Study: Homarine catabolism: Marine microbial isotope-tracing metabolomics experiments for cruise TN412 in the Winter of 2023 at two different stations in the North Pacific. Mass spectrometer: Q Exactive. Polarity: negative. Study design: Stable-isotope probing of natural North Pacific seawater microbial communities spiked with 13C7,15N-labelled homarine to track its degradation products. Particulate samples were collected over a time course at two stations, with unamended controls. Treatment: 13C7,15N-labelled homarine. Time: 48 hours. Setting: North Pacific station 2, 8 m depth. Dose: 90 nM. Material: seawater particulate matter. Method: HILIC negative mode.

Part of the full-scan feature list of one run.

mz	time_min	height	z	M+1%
154.061	0.08	3.6e5	-	-
88.003	0.08	2.5e5	-	-
165.041	0.08	2.2e5	-	-
112.998	0.08	1.7e5	-	-
117.018	0.08	1.5e5	-	-
87.019	0.09	3.7e5	-	-
112.985	0.09	1.6e5	-	-
139.993	0.13	3.7e5	-	-
146.072	0.13	2.3e5	-	-
63.991	0.13	2.2e5	-	-
85.028	0.15	4.3e5	-	-
873.378	0.15	3.5e5	-	-
749.761	0.15	3.5e5	-	-
689.453	0.15	3.4e5	-	-
732.428	0.15	3.3e5	-	-
661.452	0.15	3.2e5	-	-
792.243	0.15	3.1e5	-	-
655.290	0.15	3.0e5	2	76
717.447	0.15	2.6e5	3	85
356.904	0.15	2.4e5	-	-
825.061	0.15	2.2e5	-	-
754.418	0.15	2.1e5	-	-
866.717	0.15	2.1e5	-	-
838.391	0.15	1.8e5	-	-
205.159	0.15	1.6e5	-	-
84.990	0.15	1.5e5	-	-
256.927	0.15	1.2e5	-	-
760.753	0.16	4.4e5	-	-
683.775	0.16	4.2e5	3	95
772.245	0.16	3.9e5	2	83
769.771	0.16	3.5e5	-	-
568.833	0.16	3.5e5	-	-
716.789	0.16	3.2e5	1	71
610.824	0.16	3.2e5	-	-
710.118	0.16	3.0e5	-	-
845.225	0.16	2.9e5	-	-
897.705	0.16	2.8e5	-	-
803.069	0.16	2.8e5	-	-
780.762	0.16	2.8e5	-	-
527.331	0.16	2.5e5	-	-
315.402	0.16	2.5e5	-	-
724.773	0.16	2.5e5	-	-
800.769	0.16	2.4e5	-	-
694.807	0.16	2.3e5	-	-
719.429	0.16	1.5e5	-	-
454.853	0.16	1.3e5	-	-
825.228	0.18	3.6e5	-	-
663.807	0.18	3.4e5	-	-
704.107	0.18	3.3e5	-	-
758.753	0.18	3.3e5	-	-
789.738	0.18	2.9e5	-	-
727.780	0.18	2.8e5	-	-
738.113	0.18	2.5e5	-	-
246.942	0.18	2.2e5	-	-
732.761	0.18	2.1e5	-	-
602.306	0.18	2.0e5	-	-
473.860	0.18	1.4e5	-	-
249.970	0.18	1.4e5	-	-
114.935	0.18	1.2e5	-	-
124.051	0.19	3.1e5	-	-
61.001	0.19	3.1e5	-	-
108.056	0.19	2.5e5	-	-
682.124	0.19	2.2e5	-	-
462.869	0.19	1.7e5	-	-
107.037	0.19	1.7e5	-	-
174.078	0.19	1.2e5	-	-
674.798	0.21	2.6e5	-	-
855.726	0.21	2.3e5	-	-
190.943	0.21	2.3e5	-	-
189.942	0.22	4.4e5	-	-
202.952	0.22	4.3e5	-	-
61.115	0.22	2.4e5	-	-
167.960	0.25	1.1e5	-	-
80.916	0.25	9.5e4	-	-
336.901	0.27	3.9e5	-	-
697.106	0.27	2.0e5	-	-
61.027	0.27	1.4e5	-	-
102.055	0.27	1.3e5	-	-
184.007	0.27	1.2e5	-	-
230.936	0.28	4.1e5	-	-
214.080	0.28	2.0e5	-	-
752.768	0.30	1.4e5	-	-
109.941	0.30	1.1e5	-	-
164.964	0.31	2.3e5	-	-
61.036	0.31	1.3e5	-	-
124.001	0.33	2.6e5	-	-
758.753	0.33	1.3e5	-	-
113.035	0.33	1.0e5	-	-
409.867	0.33	9.5e4	-	-
87.044	0.36	3.5e5	-	-
833.742	0.36	1.6e5	-	-
661.451	0.36	1.3e5	-	-
103.027	0.36	1.1e5	-	-
185.975	0.38	2.2e5	-	-
769.771	0.38	1.6e5	-	-
92.049	0.39	1.4e5	-	-
141.001	0.39	1.0e5	-	-
336.328	0.39	8.8e4	-	-
652.817	0.41	8.7e4	-	-
826.731	0.42	1.8e5	-	-
284.268	0.42	1.3e5	-	-
767.747	0.42	1.0e5	-	-
117.091	0.42	7.8e4	-	-
123.627	0.44	6.7e4	-	-
845.222	0.46	1.0e5	-	-
356.885	0.47	1.4e5	-	-
61.036	0.48	8.7e4	-	-
684.110	0.48	7.3e4	-	-
746.755	0.50	7.9e4	-	-
82.974	0.50	7.5e4	-	-
69.008	0.52	2.1e5	-	-
772.747	0.52	9.8e4	-	-
738.112	0.52	9.3e4	-	-
93.008	0.53	3.2e5	-	-
108.019	0.53	1.5e5	-	-
119.024	0.53	1.3e5	-	-
124.971	0.53	1.2e5	-	-
146.035	0.53	1.2e5	-	-
96.008	0.53	9.9e4	-	-
174.078	0.53	9.2e4	-	-
94.029	0.53	9.1e4	-	-
200.094	0.53	9.0e4	-	-
184.062	0.53	7.5e4	-	-
214.081	0.55	2.0e5	-	-
235.121	0.55	7.5e4	-	-
303.903	0.56	9.9e4	-	-
84.019	0.56	8.4e4	-	-
165.077	0.59	8.7e4	-	-
117.091	0.59	8.0e4	-	-
825.228	0.61	1.1e5	-	-
300.980	0.64	1.3e5	-	-
121.029	0.64	9.7e4	-	-
780.758	0.64	7.2e4	-	-
610.824	0.66	6.7e4	-	-
663.806	0.67	1.1e5	-	-
312.012	0.69	1.1e5	-	-
235.121	0.69	6.9e4	-	-
127.050	0.69	6.9e4	-	-
183.067	0.69	6.5e4	-	-
89.023	0.69	5.6e4	-	-
121.059	0.69	4.8e4	-	-
124.001	0.70	1.6e5	-	-
61.003	0.72	1.7e5	-	-
101.988	0.72	6.1e4	-	-
315.402	0.73	1.1e5	-	-
94.029	0.75	7.5e4	-	-
674.798	0.78	9.4e4	-	-
203.093	0.80	6.4e4	-	-
94.040	0.80	5.8e4	-	-
215.009	0.80	5.3e4	-	-
61.036	0.81	1.1e5	-	-
63.999	0.81	9.8e4	-	-
336.889	0.81	9.7e4	-	-
95.979	0.81	8.1e4	-	-
204.089	0.81	7.5e4	-	-
87.008	0.81	5.1e4	-	-
171.960	0.83	7.7e4	-	-
580.813	0.83	6.4e4	-	-
123.671	0.84	4.3e4	-	-
180.958	0.86	6.8e4	-	-
146.965	0.86	4.4e4	-	-
61.027	0.87	1.1e5	-	-
152.046	0.89	7.3e4	-	-
537.833	0.90	1.2e5	-	-
269.928	0.90	6.7e4	-	-
110.035	0.92	4.1e5	-	-
124.051	0.92	3.4e5	-	-
138.066	0.92	2.8e5	-	-
108.056	0.92	2.1e5	-	-
84.008	0.92	1.1e5	-	-
122.071	0.92	1.1e5	-	-
84.044	0.92	1.1e5	-	-
158.072	0.92	7.7e4	-	-
101.988	0.92	4.8e4	-	-
87.044	0.94	2.9e5	-	-
246.930	0.94	7.9e4	-	-
758.754	0.94	6.4e4	-	-
462.850	0.94	4.8e4	-	-
760.753	0.95	5.9e4	-	-
142.040	0.97	6.7e4	-	-
138.030	0.97	6.4e4	-	-
134.059	0.97	5.1e4	-	-
166.062	0.97	4.4e4	-	-
303.903	0.98	1.1e5	-	-
580.313	0.98	1.0e5	-	-
89.023	0.98	5.8e4	-	-
211.912	1.00	6.3e4	-	-
158.046	1.01	1.1e5	-	-
203.093	1.01	7.4e4	-	-
146.054	1.01	7.3e4	-	-
103.027	1.01	6.2e4	-	-
269.928	1.01	5.2e4	-	-
201.078	1.01	4.6e4	-	-
377.983	1.03	8.2e4	-	-
420.865	1.03	8.1e4	-	-
79.029	1.03	7.3e4	-	-
94.040	1.03	6.9e4	-	-
621.816	1.03	6.6e4	-	-
315.402	1.03	6.6e4	-	-
174.067	1.04	6.6e4	-	-
89.013	1.06	1.6e5	-	-
61.037	1.06	7.1e4	-	-
123.674	1.06	4.8e4	-	-
82.974	1.06	4.6e4	-	-
409.867	1.07	6.9e4	-	-
151.039	1.07	6.9e4	-	-
100.003	1.09	4.3e4	-	-
277.925	1.12	6.1e4	-	-
155.035	1.12	4.5e4	-	-
214.080	1.14	1.0e5	-	-
123.019	1.14	7.1e4	-	-
73.016	1.14	4.8e4	-	-
102.989	1.14	4.5e4	-	-
139.050	1.15	8.0e4	-	-
138.030	1.15	7.4e4	-	-
707.770	1.15	6.4e4	-	-
215.009	1.15	5.8e4	-	-
94.004	1.15	4.8e4	-	-
78.918	1.15	4.7e4	-	-
739.260	1.17	5.9e4	-	-
123.067	1.18	9.6e4	-	-
666.281	1.18	8.3e4	-	-
95.060	1.18	7.5e4	-	-
121.059	1.18	5.9e4	-	-
146.046	1.18	5.7e4	-	-
140.965	1.18	5.0e4	-	-
112.039	1.18	5.0e4	-	-
61.001	1.20	2.6e5	-	-
580.313	1.20	7.8e4	-	-
142.040	1.20	5.1e4	-	-
228.089	1.20	5.1e4	-	-
758.754	1.20	4.8e4	-	-
81.014	1.20	4.7e4	-	-
134.059	1.21	7.8e4	-	-
140.046	1.21	6.2e4	-	-
150.030	1.21	5.6e4	-	-
117.045	1.21	5.2e4	-	-
165.040	1.21	5.2e4	-	-
356.885	1.24	1.0e5	-	-
213.089	1.26	1.1e5	-	-
80.916	1.26	6.8e4	-	-
212.236	1.26	4.0e4	-	-
146.986	1.26	3.9e4	-	-
877.707	1.28	5.5e4	-	-
495.837	1.28	5.2e4	-	-
146.965	1.29	6.4e4	-	-
93.045	1.29	5.5e4	-	-
89.023	1.31	6.8e4	-	-
283.907	1.32	5.8e4	-	-
351.045	1.34	2.8e5	-	-
365.061	1.34	7.4e4	-	-
129.091	1.35	5.4e4	-	-
301.048	1.38	2.7e5	-	-
315.064	1.38	1.1e5	-	-
272.019	1.38	7.2e4	-	-
61.002	1.40	2.0e5	-	-
287.033	1.40	1.7e5	-	-
117.091	1.41	7.8e4	-	-
560.818	1.43	5.1e4	-	-
227.007	1.43	5.0e4	-	-
683.440	1.43	4.9e4	-	-
170.996	1.43	4.4e4	-	-
293.176	1.44	2.4e5	-	-
200.094	1.44	1.3e5	-	-
134.059	1.44	1.1e5	-	-
203.093	1.44	7.4e4	-	-
309.171	1.44	7.3e4	-	-
239.106	1.44	6.5e4	-	-
237.036	1.46	3.1e5	-	-
85.028	1.47	2.0e5	-	-
176.082	1.47	7.3e4	-	-
139.016	1.50	8.9e4	-	-
199.170	1.50	7.1e4	-	-
169.051	1.50	6.7e4	-	-
191.057	1.50	4.5e4	-	-
155.035	1.50	4.4e4	-	-
187.062	1.52	1.0e5	-	-
101.035	1.52	4.2e4	-	-
111.055	1.53	4.1e5	-	-
203.013	1.53	9.8e4	-	-
117.091	1.53	7.0e4	-	-
243.100	1.53	6.3e4	-	-
199.073	1.53	5.2e4	-	-
336.889	1.53	4.7e4	-	-
107.024	1.55	3.5e5	-	-
108.056	1.55	2.7e5	-	-
69.008	1.55	2.5e5	-	-
108.019	1.55	2.4e5	-	-
172.062	1.55	2.2e5	-	-
134.071	1.55	2.1e5	-	-
177.078	1.55	2.1e5	-	-
160.062	1.55	1.3e5	-	-
190.073	1.55	1.3e5	-	-
165.077	1.55	1.3e5	-	-
98.035	1.55	1.2e5	-	-
146.035	1.55	1.2e5	-	-
202.073	1.55	1.1e5	-	-
79.029	1.55	9.6e4	-	-
76.003	1.55	9.2e4	-	-
147.030	1.55	8.7e4	-	-
225.089	1.55	8.6e4	-	-
115.029	1.55	8.4e4	-	-
93.045	1.55	8.0e4	-	-
119.035	1.55	7.4e4	-	-
212.132	1.55	5.5e4	-	-
176.094	1.55	5.5e4	-	-
122.035	1.56	3.6e5	-	-
144.056	1.56	2.3e5	-	-
119.060	1.56	2.0e5	-	-
214.081	1.56	1.8e5	-	-
198.078	1.56	1.6e5	-	-
160.051	1.56	1.4e5	-	-
184.062	1.56	1.1e5	-	-
120.019	1.56	1.1e5	-	-
162.982	1.56	1.1e5	-	-
191.093	1.56	1.0e5	-	-
183.067	1.56	1.0e5	-	-
158.072	1.56	1.0e5	-	-
133.059	1.56	9.7e4	-	-
196.062	1.56	9.1e4	-	-
227.092	1.56	7.6e4	-	-
176.057	1.56	6.9e4	-	-
109.051	1.56	6.6e4	-	-
189.089	1.56	6.1e4	-	-
171.960	1.56	5.9e4	-	-
224.094	1.56	5.5e4	-	-
96.044	1.56	4.8e4	-	-
158.035	1.56	4.5e4	-	-
131.060	1.56	4.3e4	-	-
272.260	1.58	2.6e5	-	-
94.040	1.58	1.1e5	-	-
123.067	1.58	1.0e5	-	-
113.035	1.58	9.7e4	-	-
135.970	1.58	6.5e4	-	-
103.027	1.58	5.3e4	-	-
212.018	1.58	5.2e4	-	-
110.035	1.59	4.1e5	-	-
209.095	1.59	3.8e5	-	-
95.024	1.59	3.5e5	-	-
141.001	1.59	1.5e5	-	-
171.138	1.59	1.4e5	-	-
225.113	1.59	1.1e5	-	-
107.037	1.59	1.1e5	-	-
84.027	1.59	8.9e4	-	-
188.057	1.59	7.8e4	-	-
115.050	1.59	7.7e4	-	-
143.035	1.59	7.3e4	-	-
83.043	1.59	6.6e4	-	-
137.071	1.59	6.5e4	-	-
78.918	1.59	5.5e4	-	-
66.017	1.59	5.4e4	-	-
61.002	1.61	1.7e5	-	-
139.050	1.61	8.9e4	-	-
94.004	1.61	8.7e4	-	-
151.062	1.61	8.0e4	-	-
149.082	1.62	5.2e4	-	-
87.019	1.62	4.9e4	-	-
165.040	1.64	3.2e5	-	-
76.987	1.64	2.9e5	-	-
175.062	1.64	2.8e5	-	-
67.029	1.64	2.4e5	-	-
121.040	1.64	2.3e5	-	-
149.046	1.64	2.3e5	-	-
114.019	1.64	1.8e5	-	-
122.071	1.64	1.3e5	-	-
146.054	1.64	8.9e4	-	-
137.046	1.64	7.8e4	-	-
844.725	1.64	7.5e4	-	-
85.040	1.64	7.4e4	-	-
228.089	1.64	7.3e4	-	-
173.005	1.64	5.9e4	-	-
149.009	1.64	5.4e4	-	-
229.084	1.64	5.3e4	-	-
164.057	1.64	5.3e4	-	-
159.067	1.65	4.3e5	-	-
150.066	1.65	4.2e5	-	-
96.056	1.65	3.0e5	-	-
146.071	1.65	2.5e5	-	-
135.067	1.65	2.1e5	-	-
161.083	1.65	1.6e5	-	-
174.078	1.65	1.4e5	-	-
133.040	1.65	1.4e5	-	-
185.083	1.65	1.2e5	-	-
210.078	1.65	9.5e4	-	-
142.040	1.65	8.7e4	-	-
117.020	1.65	8.5e4	-	-
174.067	1.65	7.1e4	-	-
166.062	1.65	5.7e4	-	-
230.105	1.65	5.2e4	-	-
157.051	1.67	4.4e5	-	-
90.009	1.67	3.4e5	-	-
93.008	1.67	2.3e5	-	-
173.083	1.67	2.2e5	-	-
116.024	1.67	2.2e5	-	-
89.013	1.67	1.9e5	-	-
156.056	1.67	1.5e5	-	-
117.045	1.67	8.6e4	-	-
61.036	1.67	7.5e4	-	-
200.057	1.67	6.7e4	-	-
74.993	1.67	5.9e4	-	-
